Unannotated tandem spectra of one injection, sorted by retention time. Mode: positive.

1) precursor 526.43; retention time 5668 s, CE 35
strong (>30%): 327.04 508.97

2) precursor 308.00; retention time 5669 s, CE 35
strong (>30%): 243.94 265.85 279.85 307.86
medium (5-30%): 201.92 245.01 290.04
weak (<5%): 174.86 208.01 208.89

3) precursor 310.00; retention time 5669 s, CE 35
strong (>30%): 267.84 281.90 309.88
medium (5-30%): 203.86 243.93 245.97
weak (<5%): 201.84 207.92 208.97 244.92 247.03 292.13

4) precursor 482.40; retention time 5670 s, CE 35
strong (>30%): 283.06 464.99
weak (<5%): 441.98

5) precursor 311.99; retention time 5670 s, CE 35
strong (>30%): 245.84 269.94 283.90 311.98
medium (5-30%): 203.91 205.89 210.95 247.05 247.93 293.96 294.91
weak (<5%): 155.96 177.04 180.11 181.88 208.99 210.03 248.95 252.85 266.44 269.30 276.13 284.95

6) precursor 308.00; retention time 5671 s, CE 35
strong (>30%): 243.93 265.80 279.88 307.86
medium (5-30%): 201.85 244.96
weak (<5%): 174.91 207.93 208.99 290.08

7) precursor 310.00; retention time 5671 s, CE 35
strong (>30%): 245.97 267.82 281.85 309.89
medium (5-30%): 203.93 243.90
weak (<5%): 176.92 201.95 207.98 209.07 209.96 224.95 244.91 246.88 292.17

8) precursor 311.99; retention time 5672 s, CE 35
strong (>30%): 269.79 283.95 311.99
medium (5-30%): 203.96 245.97 248.06 294.10
weak (<5%): 155.86 177.01 205.76 208.56 209.93 247.16 248.88 253.52 266.68 277.07 294.90 303.01

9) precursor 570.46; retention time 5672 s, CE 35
strong (>30%): 371.08 552.99
weak (<5%): 177.05 541.38

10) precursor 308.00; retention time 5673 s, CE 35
strong (>30%): 243.97 265.85 279.93 307.90
medium (5-30%): 201.83 244.96
weak (<5%): 174.96 207.98 208.98 290.23

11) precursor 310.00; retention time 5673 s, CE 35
strong (>30%): 245.97 267.84 281.87 309.92
medium (5-30%): 203.81 243.93
weak (<5%): 201.90 208.01 209.04 210.93 245.14 246.97

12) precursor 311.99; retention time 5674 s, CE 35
strong (>30%): 269.96 283.85 311.93
medium (5-30%): 203.91 205.90 245.85 247.10 247.99 294.04
weak (<5%): 156.05 207.88 209.03 210.01 211.04 248.95 266.13 269.36 270.89 284.95 294.98

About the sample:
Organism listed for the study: Solanum lycopersicum
MS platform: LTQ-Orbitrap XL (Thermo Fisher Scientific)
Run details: tissue: fruit; organism: Solanum lycopersicum; dev stage: stage 1 fruit
Title: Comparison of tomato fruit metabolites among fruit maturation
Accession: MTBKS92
